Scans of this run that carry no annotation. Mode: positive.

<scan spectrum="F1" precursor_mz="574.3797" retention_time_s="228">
<mass_to_charge>87.0444 179.1096 217.1416 261.1179 289.1489 372.1050 489.6846 523.3427 572.3928 574.3766</mass_to_charge>
<ab>43 47 39 38 41 38 44 40 43 100</ab>
</scan>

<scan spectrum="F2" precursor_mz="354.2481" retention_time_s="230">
<mass_to_charge>92.0517 107.0913 134.0858 139.0830 147.1002 174.1358 183.0993 339.1425 349.2254 354.2455</mass_to_charge>
<ab>68 49 72 54 100 54 57 58 55 98</ab>
</scan>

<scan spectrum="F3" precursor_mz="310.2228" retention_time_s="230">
<mass_to_charge>93.0692 107.0831 137.0977 147.1032 189.1252 197.0808 211.1735 251.2090 290.2102 308.2257</mass_to_charge>
<ab>23 24 28 23 24 30 23 24 35 100</ab>
</scan>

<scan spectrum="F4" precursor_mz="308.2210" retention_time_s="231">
<mass_to_charge>94.0787 119.0887 133.0817 153.0084 207.0640 209.1661 233.1906 289.1115 291.2111 306.1747</mass_to_charge>
<ab>52 67 61 64 57 57 60 54 100 53</ab>
</scan>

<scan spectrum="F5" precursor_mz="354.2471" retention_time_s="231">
<mass_to_charge>93.0672 147.1026 233.1481 235.1894 248.0774 280.1935 291.1229 303.1606 352.2144 354.2471</mass_to_charge>
<ab>31 51 34 31 39 35 33 35 32 100</ab>
</scan>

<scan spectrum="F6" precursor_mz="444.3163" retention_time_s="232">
<mass_to_charge>103.0749 132.1036 176.1405 177.1313 178.0903 207.1499 297.2124 311.2195 323.1898 444.3180</mass_to_charge>
<ab>32 21 22 20 20 20 26 21 20 100</ab>
</scan>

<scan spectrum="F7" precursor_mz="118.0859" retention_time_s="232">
<mass_to_charge>91.2542 118.0851</mass_to_charge>
<ab>8 100</ab>
</scan>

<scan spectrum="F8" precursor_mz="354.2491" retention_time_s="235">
<mass_to_charge>103.0760 129.0896 147.1009 148.1056 170.0882 191.1220 239.1592 240.0434 347.6891 354.2476</mass_to_charge>
<ab>29 18 70 18 18 27 19 19 16 100</ab>
</scan>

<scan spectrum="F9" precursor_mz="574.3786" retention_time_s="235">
<mass_to_charge>133.0909 162.0674 181.0526 207.1413 214.1056 225.1229 421.1425 429.2547 557.3426 574.3787</mass_to_charge>
<ab>38 30 30 32 29 30 36 31 48 100</ab>
</scan>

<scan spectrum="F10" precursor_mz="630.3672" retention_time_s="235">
<mass_to_charge>89.0583 173.0822 177.1101 181.0553 181.0857 192.0756 209.0813 261.1320 353.1744 630.3726</mass_to_charge>
<ab>27 100 31 31 36 26 40 54 26 69</ab>
</scan>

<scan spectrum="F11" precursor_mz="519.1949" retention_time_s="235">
<mass_to_charge>193.0875 194.1198 225.1110 226.2189 262.0875 332.1317 409.1252 454.0686 507.5047 519.1942</mass_to_charge>
<ab>12 11 14 11 11 17 11 12 12 100</ab>
</scan>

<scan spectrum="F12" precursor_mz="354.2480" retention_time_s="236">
<mass_to_charge>147.1002 176.9725 205.1546 207.1441 209.1373 305.2061 335.2473 337.2194 352.2176 354.2490</mass_to_charge>
<ab>100 44 35 44 43 44 36 36 67 36</ab>
</scan>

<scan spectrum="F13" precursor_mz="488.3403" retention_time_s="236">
<mass_to_charge>103.0772 123.9424 131.1144 140.0647 227.1257 269.1372 317.0471 332.9182 470.3557 488.3399</mass_to_charge>
<ab>67 69 100 68 72 71 64 62 71 90</ab>
</scan>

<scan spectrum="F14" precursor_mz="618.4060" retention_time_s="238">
<mass_to_charge>103.0768 119.0887 129.1008 167.1068 217.1561 233.0480 272.1821 325.1778 424.1503 618.4052</mass_to_charge>
<ab>30 29 25 27 24 23 26 26 24 100</ab>
</scan>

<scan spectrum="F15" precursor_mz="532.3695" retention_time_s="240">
<mass_to_charge>122.0728 131.1110 164.1162 221.1497 247.0608 252.2025 355.0823 453.2386 484.1266 532.3697</mass_to_charge>
<ab>34 40 37 39 38 34 37 34 34 100</ab>
</scan>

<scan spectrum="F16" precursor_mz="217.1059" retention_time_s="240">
<mass_to_charge>101.0524 111.0420 159.0497 173.0827 181.0739 183.1019 186.0973 191.1784 203.0558 217.1082</mass_to_charge>
<ab>65 28 51 36 46 41 9 19 22 100</ab>
</scan>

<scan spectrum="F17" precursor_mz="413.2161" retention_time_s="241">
<mass_to_charge>95.0492 107.0892 109.0670 135.1236 197.0807 255.1533 280.1302 340.1828 350.0988 413.2130</mass_to_charge>
<ab>33 33 37 36 35 31 32 31 35 100</ab>
</scan>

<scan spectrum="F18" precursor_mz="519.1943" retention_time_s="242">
<mass_to_charge>123.0785 159.0847 249.0865 267.1904 270.1067 303.0981 344.2464 409.2094 435.2060 519.1948</mass_to_charge>
<ab>9 9 10 10 10 10 10 10 10 100</ab>
</scan>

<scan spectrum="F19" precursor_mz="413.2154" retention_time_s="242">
<mass_to_charge>87.0424 121.0163 175.1129 180.0775 190.1298 269.0035 275.0758 303.7976 348.1487 413.2165</mass_to_charge>
<ab>45 42 44 42 45 40 48 40 44 100</ab>
</scan>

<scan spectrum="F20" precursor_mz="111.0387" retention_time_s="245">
<mass_to_charge>87.0035 88.0227 96.0188 109.0359</mass_to_charge>
<ab>90 88 34 100</ab>
</scan>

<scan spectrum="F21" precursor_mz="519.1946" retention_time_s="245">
<mass_to_charge>161.0617 178.9828 208.1468 221.1261 356.6987 395.9042 507.4856 517.0312 517.2227 519.1953</mass_to_charge>
<ab>12 12 11 12 16 12 22 13 14 100</ab>
</scan>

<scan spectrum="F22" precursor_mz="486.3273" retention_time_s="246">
<mass_to_charge>103.0751 147.1022 170.8876 205.0237 207.1212 227.1317 236.0804 273.0453 484.2097 486.3286</mass_to_charge>
<ab>17 32 13 11 12 12 13 11 11 100</ab>
</scan>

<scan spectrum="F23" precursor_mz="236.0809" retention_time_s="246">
<mass_to_charge>133.0335 157.1350 161.0970 181.0630 192.0728 201.0552 214.0823 216.0648 220.1309 236.0814</mass_to_charge>
<ab>14 16 12 12 13 13 12 14 12 100</ab>
</scan>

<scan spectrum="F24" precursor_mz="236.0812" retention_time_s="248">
<mass_to_charge>133.0495 146.0395 155.0712 163.0280 168.0744 181.0401 181.0672 185.1196 206.0896 236.0814</mass_to_charge>
<ab>15 12 22 11 12 12 13 14 12 100</ab>
</scan>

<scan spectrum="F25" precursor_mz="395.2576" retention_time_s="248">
<mass_to_charge>99.0599 118.0669 184.0743 189.1306 212.1995 239.1693 274.1271 333.2048 337.2595 395.2537</mass_to_charge>
<ab>45 42 48 47 100 55 45 45 43 72</ab>
</scan>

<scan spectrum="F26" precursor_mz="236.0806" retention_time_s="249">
<mass_to_charge>145.0251 155.0686 159.0516 163.0255 172.0539 173.1586 174.0807 214.0678 214.1086 236.0811</mass_to_charge>
<ab>16 35 20 33 17 16 17 33 22 100</ab>
</scan>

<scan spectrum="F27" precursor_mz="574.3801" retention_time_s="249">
<mass_to_charge>103.0757 105.0358 117.0956 228.9540 278.1960 279.2028 316.7110 326.1197 571.2661 574.3777</mass_to_charge>
<ab>28 27 25 22 21 23 25 22 28 100</ab>
</scan>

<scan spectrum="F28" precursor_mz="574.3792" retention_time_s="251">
<mass_to_charge>89.0627 103.0751 140.0459 141.0947 268.1924 278.1855 279.1914 338.1271 546.1890 574.3785</mass_to_charge>
<ab>11 31 12 11 11 20 12 11 11 100</ab>
</scan>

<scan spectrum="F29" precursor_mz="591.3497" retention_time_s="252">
<mass_to_charge>141.0925 177.1128 233.1322 278.1901 279.1962 280.2038 385.1600 539.3118 541.2849 577.3261</mass_to_charge>
<ab>6 6 22 100 29 8 7 6 6 8</ab>
</scan>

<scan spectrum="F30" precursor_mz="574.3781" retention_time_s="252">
<mass_to_charge>103.0748 131.0690 147.1002 165.0931 191.1291 201.0638 257.0528 278.1923 452.1857 574.3765</mass_to_charge>
<ab>30 10 12 9 9 9 9 11 9 100</ab>
</scan>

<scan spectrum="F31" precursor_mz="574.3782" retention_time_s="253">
<mass_to_charge>78.1073 147.0962 168.1082 205.1606 242.1859 312.1358 335.1823 366.2346 496.1465 574.3824</mass_to_charge>
<ab>39 57 37 41 37 36 37 37 42 100</ab>
</scan>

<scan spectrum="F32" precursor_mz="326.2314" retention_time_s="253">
<mass_to_charge>91.0569 93.0693 159.1226 167.1456 175.1526 176.0773 189.1118 210.1105 269.2061 326.2329</mass_to_charge>
<ab>53 55 59 64 54 56 62 56 55 100</ab>
</scan>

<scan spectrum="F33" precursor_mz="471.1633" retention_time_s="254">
<mass_to_charge>117.0927 129.0581 183.0968 191.1045 199.1264 227.1201 317.0652 371.1664 469.2556 471.1599</mass_to_charge>
<ab>10 11 11 10 14 12 10 10 18 100</ab>
</scan>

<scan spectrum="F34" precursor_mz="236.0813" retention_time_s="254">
<mass_to_charge>89.0590 111.0442 155.0686 156.0797 163.0285 172.0566 173.0823 181.0603 214.0874 236.0816</mass_to_charge>
<ab>4 4 8 4 11 4 5 4 13 100</ab>
</scan>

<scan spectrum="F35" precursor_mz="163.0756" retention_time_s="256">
<mass_to_charge>83.0589 84.9575 105.0341 117.0561 124.0532 139.9777 163.0768</mass_to_charge>
<ab>42 48 100 50 48 34 83</ab>
</scan>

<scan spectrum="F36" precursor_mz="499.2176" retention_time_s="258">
<mass_to_charge>95.0842 137.0626 179.0628 213.0867 263.1734 293.1925 401.2664 497.2370 497.2701 499.2163</mass_to_charge>
<ab>13 14 13 14 15 13 13 29 14 100</ab>
</scan>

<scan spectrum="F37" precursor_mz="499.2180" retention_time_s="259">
<mass_to_charge>123.0831 261.1456 271.1110 311.0410 313.2115 355.1875 443.2893 463.3121 497.2901 499.2154</mass_to_charge>
<ab>5 4 6 4 5 6 5 6 5 100</ab>
</scan>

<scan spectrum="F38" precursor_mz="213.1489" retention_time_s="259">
<mass_to_charge>99.0442 106.0222 108.0998 125.9781 149.1358 150.1328 159.1276 176.0958 191.0605 195.1359</mass_to_charge>
<ab>78 100 81 84 94 75 94 63 76 90</ab>
</scan>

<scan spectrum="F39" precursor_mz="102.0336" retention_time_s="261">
<mass_to_charge>79.0202 84.9611 88.0239 97.0281</mass_to_charge>
<ab>35 20 52 100</ab>
</scan>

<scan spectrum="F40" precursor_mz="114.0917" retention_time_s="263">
<mass_to_charge>91.5412 114.0918</mass_to_charge>
<ab>5 100</ab>
</scan>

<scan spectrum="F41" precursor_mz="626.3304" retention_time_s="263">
<mass_to_charge>123.1139 125.0960 151.0427 155.0702 209.1231 217.1159 264.0996 581.1872 623.3000 626.3328</mass_to_charge>
<ab>40 41 42 56 44 50 47 48 52 100</ab>
</scan>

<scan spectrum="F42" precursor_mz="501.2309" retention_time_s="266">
<mass_to_charge>177.0915 199.0952 328.1439 342.1289 376.1808 392.7026 467.2579 487.3380 499.6545 501.2300</mass_to_charge>
<ab>15 12 12 14 15 13 13 15 13 100</ab>
</scan>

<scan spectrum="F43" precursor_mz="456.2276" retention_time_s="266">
<mass_to_charge>189.1142 211.0902 239.1277 245.1405 267.1230 268.1212 299.1552 299.1862 415.0937 456.2308</mass_to_charge>
<ab>37 35 59 31 50 30 28 28 28 100</ab>
</scan>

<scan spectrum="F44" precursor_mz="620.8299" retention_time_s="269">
<mass_to_charge>172.1140 182.1267 217.1364 219.1292 228.1215 370.1057 382.2430 424.2158 616.3234 620.8326</mass_to_charge>
<ab>59 62 100 48 50 55 67 59 62 52</ab>
</scan>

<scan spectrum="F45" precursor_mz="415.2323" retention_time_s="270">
<mass_to_charge>85.0656 97.1068 140.1400 143.1090 153.0914 227.1264 379.2509 397.2251 397.2576 415.2366</mass_to_charge>
<ab>20 20 20 20 20 47 28 30 36 100</ab>
</scan>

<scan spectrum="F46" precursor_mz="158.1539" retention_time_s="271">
<mass_to_charge>95.0841 97.9649 98.9788 99.0837 102.0902 116.0002 131.0848 139.9847 141.9532 158.1563</mass_to_charge>
<ab>43 25 35 34 29 25 29 25 32 100</ab>
</scan>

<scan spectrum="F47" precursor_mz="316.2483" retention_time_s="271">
<mass_to_charge>91.0568 95.0976 109.0629 145.1065 149.0616 149.0846 175.1498 257.1706 259.1925 297.0924</mass_to_charge>
<ab>48 53 46 46 53 65 81 100 49 47</ab>
</scan>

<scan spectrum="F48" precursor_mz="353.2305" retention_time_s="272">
<mass_to_charge>77.9685 81.0689 144.0905 165.1288 186.1136 205.1262 240.1604 291.1975 303.1848 319.2242</mass_to_charge>
<ab>82 95 76 89 63 70 67 100 65 74</ab>
</scan>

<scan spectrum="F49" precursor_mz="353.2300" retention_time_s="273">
<mass_to_charge>79.0288 125.0671 181.0847 189.1225 205.0493 205.1319 225.1475 282.0835 351.2160 353.2324</mass_to_charge>
<ab>37 36 38 42 45 36 39 41 82 100</ab>
</scan>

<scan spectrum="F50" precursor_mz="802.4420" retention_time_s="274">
<mass_to_charge>216.0737 239.1184 268.1274 314.1373 374.2787 439.1760 445.2333 503.2384 759.4441 802.4431</mass_to_charge>
<ab>25 25 28 25 25 24 25 24 28 100</ab>
</scan>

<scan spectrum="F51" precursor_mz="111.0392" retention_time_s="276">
<mass_to_charge>79.0165 88.0247 93.0385 94.9911 97.0345 99.0129 107.0214</mass_to_charge>
<ab>37 100 42 40 44 52 53</ab>
</scan>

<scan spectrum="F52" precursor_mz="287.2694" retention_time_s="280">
<mass_to_charge>111.0860 121.0994 157.0802 175.1471 226.2163 227.2180 230.1074 253.1788 270.2393 287.2735</mass_to_charge>
<ab>14 16 13 13 100 23 17 15 16 80</ab>
</scan>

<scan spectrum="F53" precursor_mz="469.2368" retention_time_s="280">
<mass_to_charge>140.0717 225.1093 260.1375 263.1182 295.1970 323.1609 351.2156 389.2356 466.8827 469.2370</mass_to_charge>
<ab>32 35 27 29 31 45 27 27 38 100</ab>
</scan>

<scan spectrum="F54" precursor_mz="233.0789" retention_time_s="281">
<mass_to_charge>111.1174 173.0854 174.0780 202.0684 203.0218 210.1304 216.0473 217.1063 224.1010 233.0817</mass_to_charge>
<ab>28 48 33 41 32 36 27 31 32 100</ab>
</scan>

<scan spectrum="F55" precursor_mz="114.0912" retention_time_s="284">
<mass_to_charge>95.8651 114.0929</mass_to_charge>
<ab>19 100</ab>
</scan>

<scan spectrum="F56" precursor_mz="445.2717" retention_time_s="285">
<mass_to_charge>97.0658 131.0713 155.1158 165.0830 240.2344 241.2432 283.1398 353.2420 374.6559 445.2766</mass_to_charge>
<ab>29 28 27 30 100 33 28 27 27 87</ab>
</scan>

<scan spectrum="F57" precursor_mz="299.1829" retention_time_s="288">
<mass_to_charge>83.0806 133.0909 158.8693 171.1164 189.1280 218.9145 254.0813 290.0927 291.1602 299.1854</mass_to_charge>
<ab>36 40 37 52 37 48 37 44 41 100</ab>
</scan>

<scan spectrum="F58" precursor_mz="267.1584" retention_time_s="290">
<mass_to_charge>136.0635 165.1288 181.0981 191.1812 233.1892 245.1055 247.0827 249.1494 250.1451 251.2045</mass_to_charge>
<ab>89 76 66 59 83 65 90 66 63 100</ab>
</scan>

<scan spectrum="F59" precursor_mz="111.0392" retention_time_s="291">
<mass_to_charge>87.0016 88.0226 97.0089 97.0265 98.0219 99.0132 107.0213 109.0338</mass_to_charge>
<ab>85 94 43 48 9 100 46 19</ab>
</scan>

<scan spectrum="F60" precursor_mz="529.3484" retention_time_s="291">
<mass_to_charge>121.1060 191.1509 199.1092 249.0677 259.1349 301.0976 369.2304 382.2352 394.1734 527.3311</mass_to_charge>
<ab>91 100 82 86 82 94 87 92 95 78</ab>
</scan>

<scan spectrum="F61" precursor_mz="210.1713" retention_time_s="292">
<mass_to_charge>82.0635 91.0549 100.0991 105.0342 133.9753 149.0583 165.1444 175.1035 193.2372 195.1237</mass_to_charge>
<ab>48 26 100 53 41 28 36 54 12 33</ab>
</scan>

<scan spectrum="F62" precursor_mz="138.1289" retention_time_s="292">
<mass_to_charge>95.0705 102.9759 110.0971 111.0755 120.9792 133.0610 138.1285</mass_to_charge>
<ab>36 56 38 44 53 21 100</ab>
</scan>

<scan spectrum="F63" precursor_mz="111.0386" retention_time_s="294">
<mass_to_charge>81.5188 96.0090 98.5106 98.5245 99.0120 99.5286 101.9497</mass_to_charge>
<ab>47 51 48 55 100 45 47</ab>
</scan>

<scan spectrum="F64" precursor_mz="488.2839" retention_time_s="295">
<mass_to_charge>140.0788 187.0967 227.1326 247.1514 270.1460 299.1346 341.0084 434.2404 451.3128 454.3354</mass_to_charge>
<ab>37 33 100 32 28 33 33 36 31 32</ab>
</scan>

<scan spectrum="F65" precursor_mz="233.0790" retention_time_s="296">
<mass_to_charge>140.0412 143.0496 145.0897 147.0141 173.0787 187.0097 197.1198 217.1152 218.1093 233.0817</mass_to_charge>
<ab>40 29 30 33 91 33 40 46 36 100</ab>
</scan>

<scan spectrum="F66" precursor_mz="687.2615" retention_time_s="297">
<mass_to_charge>104.0520 133.0840 169.0992 186.1218 311.2160 341.1370 400.2115 453.1499 481.2572 687.2614</mass_to_charge>
<ab>16 16 16 16 18 18 15 15 15 100</ab>
</scan>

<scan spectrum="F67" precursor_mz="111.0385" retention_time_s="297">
<mass_to_charge>88.0208 90.5246 97.0246 98.5151 99.0243 106.6248</mass_to_charge>
<ab>58 53 54 100 53 5</ab>
</scan>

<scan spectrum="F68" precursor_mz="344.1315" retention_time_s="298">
<mass_to_charge>115.0708 155.0721 188.9805 238.1101 240.2308 251.0783 277.0878 291.0766 300.1122 344.1288</mass_to_charge>
<ab>10 18 9 9 12 13 9 19 12 100</ab>
</scan>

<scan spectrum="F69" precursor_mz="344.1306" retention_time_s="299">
<mass_to_charge>155.0714 163.0794 175.1131 181.0726 224.7653 240.2345 251.0797 273.0634 322.1141 344.1304</mass_to_charge>
<ab>24 11 7 8 7 9 12 14 17 100</ab>
</scan>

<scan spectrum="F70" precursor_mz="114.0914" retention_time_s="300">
<mass_to_charge>86.0642 114.0914</mass_to_charge>
<ab>15 100</ab>
</scan>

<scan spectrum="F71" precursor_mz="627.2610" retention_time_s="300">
<mass_to_charge>187.0778 197.1842 233.0543 269.0821 316.2833 342.6921 424.0689 573.3447 624.3998 627.2644</mass_to_charge>
<ab>42 45 51 44 96 44 45 53 53 100</ab>
</scan>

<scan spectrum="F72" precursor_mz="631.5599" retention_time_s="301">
<mass_to_charge>98.1026 141.0924 148.0911 213.1120 219.1351 235.0888 298.2708 309.1713 375.1791 521.3571</mass_to_charge>
<ab>52 62 54 100 53 55 60 52 58 52</ab>
</scan>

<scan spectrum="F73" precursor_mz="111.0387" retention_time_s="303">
<mass_to_charge>74.9750 77.0200 87.0043 88.0257 89.0496 97.0307</mass_to_charge>
<ab>35 37 38 100 13 46</ab>
</scan>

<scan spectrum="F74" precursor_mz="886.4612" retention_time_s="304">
<mass_to_charge>199.1009 280.0605 378.0880 406.2152 433.2108 449.2902 459.2313 529.2348 693.3476 886.4631</mass_to_charge>
<ab>28 30 29 28 34 26 31 27 43 100</ab>
</scan>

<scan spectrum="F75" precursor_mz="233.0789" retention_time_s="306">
<mass_to_charge>111.0463 118.0843 125.0583 129.0535 173.0808 179.1159 189.1664 192.1474 204.1026 217.1093</mass_to_charge>
<ab>92 67 90 73 75 85 100 83 97 70</ab>
</scan>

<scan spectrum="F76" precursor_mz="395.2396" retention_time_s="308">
<mass_to_charge>138.0651 151.1087 173.1038 209.0484 237.1784 307.1474 325.2159 359.2490 377.1920 393.2186</mass_to_charge>
<ab>52 40 45 100 41 47 56 49 59 66</ab>
</scan>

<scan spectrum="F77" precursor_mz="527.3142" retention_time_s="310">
<mass_to_charge>145.0467 173.0959 191.1428 198.1064 207.0984 209.1375 217.1445 242.0991 421.2405 489.3063</mass_to_charge>
<ab>65 52 58 51 100 62 54 53 55 72</ab>
</scan>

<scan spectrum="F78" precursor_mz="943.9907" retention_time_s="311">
<mass_to_charge>127.0737 165.9422 173.0959 219.0734 250.2521 388.8007 408.1969 473.2620 820.2809 943.9952</mass_to_charge>
<ab>31 34 32 32 31 32 29 31 34 100</ab>
</scan>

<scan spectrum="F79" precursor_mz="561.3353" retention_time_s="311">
<mass_to_charge>127.1141 143.1115 215.1454 304.2901 337.1867 468.7922 472.9031 543.3246 559.3239 561.3312</mass_to_charge>
<ab>55 69 55 65 55 61 55 60 74 100</ab>
</scan>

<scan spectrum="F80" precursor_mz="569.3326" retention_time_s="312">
<mass_to_charge>139.0737 153.1314 227.1528 228.1336 284.9857 319.1000 383.2583 389.1928 567.3409 569.3267</mass_to_charge>
<ab>21 28 23 23 23 21 28 24 31 100</ab>
</scan>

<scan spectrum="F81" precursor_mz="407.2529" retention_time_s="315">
<mass_to_charge>107.0872 206.1297 302.0990 357.1908 366.1317 387.1679 390.2014 405.2303 405.2595 407.2476</mass_to_charge>
<ab>51 50 40 51 41 44 49 51 68 100</ab>
</scan>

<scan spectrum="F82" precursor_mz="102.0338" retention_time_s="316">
<mass_to_charge>79.0174 81.9124 83.9599 87.9369 88.0240 91.0265 97.0266 97.0423 100.0318</mass_to_charge>
<ab>98 34 19 46 78 52 100 13 51</ab>
</scan>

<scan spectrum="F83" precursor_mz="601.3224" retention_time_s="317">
<mass_to_charge>131.0826 143.1067 179.0653 195.1210 263.0797 307.1458 334.6727 453.1795 567.3387 583.1489</mass_to_charge>
<ab>71 54 64 67 62 58 62 100 54 54</ab>
</scan>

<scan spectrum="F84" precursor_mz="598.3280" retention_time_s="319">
<mass_to_charge>123.0765 327.2410 355.2265 377.2423 407.0132 409.2209 457.2941 595.3493 596.2994 598.3259</mass_to_charge>
<ab>24 28 25 24 25 33 26 35 28 100</ab>
</scan>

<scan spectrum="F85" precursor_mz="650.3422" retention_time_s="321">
<mass_to_charge>155.0697 173.0815 217.1121 327.1294 431.2672 461.2388 589.2809 633.3112 634.3135 650.3420</mass_to_charge>
<ab>46 42 50 28 37 38 29 75 37 100</ab>
</scan>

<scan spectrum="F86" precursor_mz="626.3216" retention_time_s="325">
<mass_to_charge>109.1066 131.1032 211.0913 219.1353 232.1568 252.1521 310.2308 367.2053 461.2134 626.3213</mass_to_charge>
<ab>26 23 22 23 20 21 19 19 22 100</ab>
</scan>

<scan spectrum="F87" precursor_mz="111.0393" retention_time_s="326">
<mass_to_charge>98.5120 99.0086</mass_to_charge>
<ab>100 61</ab>
</scan>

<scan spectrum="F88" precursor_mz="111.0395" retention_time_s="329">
<mass_to_charge>87.0036 88.0235 89.0009 97.0292 100.0279 102.0321 102.9034 109.0381</mass_to_charge>
<ab>46 100 45 79 14 50 36 46</ab>
</scan>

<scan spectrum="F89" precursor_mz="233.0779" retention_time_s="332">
<mass_to_charge>97.0991 111.0819 116.0217 125.0294 173.0829 199.1908 217.1038 233.0769</mass_to_charge>
<ab>24 12 35 25 22 35 24 100</ab>
</scan>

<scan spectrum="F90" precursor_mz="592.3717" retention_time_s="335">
<mass_to_charge>181.0848 189.0953 303.2093 331.1002 331.1617 337.1118 385.2292 401.2265 555.3382 577.7132</mass_to_charge>
<ab>45 45 59 41 45 100 66 46 45 39</ab>
</scan>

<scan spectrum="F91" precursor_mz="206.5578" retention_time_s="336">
<mass_to_charge>105.0332 106.0389 160.9862 179.0072 195.0498 196.0525 197.0156 204.0516</mass_to_charge>
<ab>100 47 33 31 44 33 46 78</ab>
</scan>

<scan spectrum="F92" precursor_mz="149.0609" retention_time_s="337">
<mass_to_charge>78.0915 87.8810 94.8710 105.0338 106.0372 114.8726 125.9937 132.0061 132.9649 149.0606</mass_to_charge>
<ab>1 1 1 17 2 1 1 1 1 100</ab>
</scan>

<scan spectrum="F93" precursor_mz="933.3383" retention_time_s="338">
<mass_to_charge>337.1061 371.0780 452.0421 619.2213 620.2278 621.2279 637.2251 660.2539 665.2745 669.2310</mass_to_charge>
<ab>15 16 13 100 75 13 20 13 12 14</ab>
</scan>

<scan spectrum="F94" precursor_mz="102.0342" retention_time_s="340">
<mass_to_charge>79.0165 88.0242 88.0563 91.0304</mass_to_charge>
<ab>30 100 16 43</ab>
</scan>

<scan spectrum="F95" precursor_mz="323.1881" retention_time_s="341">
<mass_to_charge>85.1005 95.0877 113.1342 123.1184 124.1241 163.1119 183.1741 184.1812 276.0630 307.2137</mass_to_charge>
<ab>47 42 20 45 22 20 100 42 20 21</ab>
</scan>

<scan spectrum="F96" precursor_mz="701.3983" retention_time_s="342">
<mass_to_charge>163.0037 240.1391 257.1486 313.2607 318.9858 345.1722 346.1722 361.1407 683.3283 699.4401</mass_to_charge>
<ab>72 31 25 24 39 100 31 30 43 29</ab>
</scan>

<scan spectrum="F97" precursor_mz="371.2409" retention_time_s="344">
<mass_to_charge>97.0970 127.1095 163.0279 199.1317 331.1251 341.1735 350.1806 352.2558 352.3155 371.2442</mass_to_charge>
<ab>27 27 32 38 51 26 28 34 29 100</ab>
</scan>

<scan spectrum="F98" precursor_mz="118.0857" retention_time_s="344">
<mass_to_charge>81.7648 97.7485 107.5154 112.9797 118.0876</mass_to_charge>
<ab>29 14 24 10 100</ab>
</scan>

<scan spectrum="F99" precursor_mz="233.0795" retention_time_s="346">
<mass_to_charge>105.0705 161.0542 173.0776 190.1108 191.1181 192.9638 212.1468 215.0638 233.0822</mass_to_charge>
<ab>38 39 45 50 50 44 72 40 100</ab>
</scan>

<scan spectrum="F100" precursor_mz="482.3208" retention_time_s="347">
<mass_to_charge>98.0653 123.0809 184.0756 199.1683 209.1490 337.2098 350.2070 357.2547 401.2702 482.3159</mass_to_charge>
<ab>42 36 63 34 36 38 34 34 40 100</ab>
</scan>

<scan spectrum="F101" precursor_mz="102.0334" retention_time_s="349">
<mass_to_charge>79.0200 88.0246 88.5382 99.5304</mass_to_charge>
<ab>56 100 52 49</ab>
</scan>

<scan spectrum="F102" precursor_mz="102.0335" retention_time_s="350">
<mass_to_charge>80.0181 88.0220 91.0455 97.0279</mass_to_charge>
<ab>68 100 43 71</ab>
</scan>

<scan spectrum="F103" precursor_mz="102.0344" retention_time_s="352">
<mass_to_charge>79.0187 88.0253 89.0272 97.0306</mass_to_charge>
<ab>41 100 31 36</ab>
</scan>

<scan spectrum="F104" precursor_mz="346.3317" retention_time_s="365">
<mass_to_charge>193.1958 215.0899 297.1746 301.0942 310.3103 310.6866 328.3179 328.3780 329.2576 346.3275</mass_to_charge>
<ab>31 30 31 32 31 39 50 35 35 100</ab>
</scan>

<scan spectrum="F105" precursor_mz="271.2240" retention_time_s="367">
<mass_to_charge>93.0711 97.0990 136.1215 165.1339 197.1506 217.2265 230.2704 235.2077 238.0394 253.2169</mass_to_charge>
<ab>88 77 100 88 56 51 84 62 68 71</ab>
</scan>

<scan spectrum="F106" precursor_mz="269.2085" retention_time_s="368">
<mass_to_charge>97.1030 111.1175 123.1140 155.1429 174.1044 193.1351 229.2189 233.0663 267.2720 269.2115</mass_to_charge>
<ab>30 17 15 14 18 16 22 15 21 100</ab>
</scan>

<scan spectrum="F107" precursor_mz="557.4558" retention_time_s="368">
<mass_to_charge>95.0880 113.0982 123.1162 261.1097 377.2615 462.2599 487.5535 521.4313 523.3733 557.4594</mass_to_charge>
<ab>24 24 31 23 24 24 24 29 25 100</ab>
</scan>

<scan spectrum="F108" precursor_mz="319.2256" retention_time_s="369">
<mass_to_charge>81.0690 91.0626 105.0501 135.0845 159.1226 253.1602 274.1143 301.2126 302.8806 319.2223</mass_to_charge>
<ab>18 19 17 22 22 16 16 24 21 100</ab>
</scan>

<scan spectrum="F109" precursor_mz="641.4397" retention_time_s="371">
<mass_to_charge>111.1175 131.0918 147.1131 171.0801 179.1372 187.1158 204.0714 371.1669 605.4233 623.4286</mass_to_charge>
<ab>41 39 43 38 40 39 39 38 60 100</ab>
</scan>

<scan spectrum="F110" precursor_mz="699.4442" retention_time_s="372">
<mass_to_charge>165.1339 183.1181 192.1445 223.1556 271.1336 336.0559 419.3656 427.1855 697.3870 699.4424</mass_to_charge>
<ab>16 18 16 17 14 14 15 17 16 100</ab>
</scan>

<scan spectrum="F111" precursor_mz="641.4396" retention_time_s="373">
<mass_to_charge>137.1319 215.1443 239.1418 305.1820 309.1539 343.2240 347.2149 470.3043 623.4238 641.4348</mass_to_charge>
<ab>73 55 48 42 45 50 59 45 100 57</ab>
</scan>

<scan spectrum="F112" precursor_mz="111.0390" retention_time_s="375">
<mass_to_charge>74.9286 93.0500 96.9346 97.0286 99.0125 100.0339</mass_to_charge>
<ab>88 100 72 93 84 85</ab>
</scan>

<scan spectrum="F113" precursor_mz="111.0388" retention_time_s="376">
<mass_to_charge>86.5073 90.5265 92.8986 98.5143 98.6153 99.0164</mass_to_charge>
<ab>68 100 30 66 13 72</ab>
</scan>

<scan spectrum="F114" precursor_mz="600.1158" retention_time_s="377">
<mass_to_charge>155.0117 173.1011 177.0916 177.1128 272.2610 275.1585 312.2550 325.2122 389.0909 581.3824</mass_to_charge>
<ab>73 78 72 100 75 86 72 71 72 99</ab>
</scan>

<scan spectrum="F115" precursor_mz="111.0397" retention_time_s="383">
<mass_to_charge>79.0165 87.0054 88.0264 99.0125 99.0283 100.0319 111.0400</mass_to_charge>
<ab>73 72 83 100 23 58 60</ab>
</scan>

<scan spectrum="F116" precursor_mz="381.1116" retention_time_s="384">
<mass_to_charge>83.0861 221.1587 259.0839 282.2807 289.9168 322.2114 337.1942 339.1536 349.1884 365.3068</mass_to_charge>
<ab>45 50 51 42 47 51 100 42 46 42</ab>
</scan>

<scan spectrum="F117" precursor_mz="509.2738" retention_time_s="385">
<mass_to_charge>143.1043 161.1299 177.1154 199.1150 365.1319 413.2814 429.3203 430.3231 486.7416 507.3044</mass_to_charge>
<ab>31 55 43 32 37 37 100 38 33 44</ab>
</scan>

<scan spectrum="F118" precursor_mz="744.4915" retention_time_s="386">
<mass_to_charge>97.0129 175.1051 177.1129 209.1173 227.1985 247.2163 481.3487 735.9741 736.9786 744.4913</mass_to_charge>
<ab>15 14 24 17 14 18 16 40 16 100</ab>
</scan>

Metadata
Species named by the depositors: Homo sapiens
Acquired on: maXis
Preparation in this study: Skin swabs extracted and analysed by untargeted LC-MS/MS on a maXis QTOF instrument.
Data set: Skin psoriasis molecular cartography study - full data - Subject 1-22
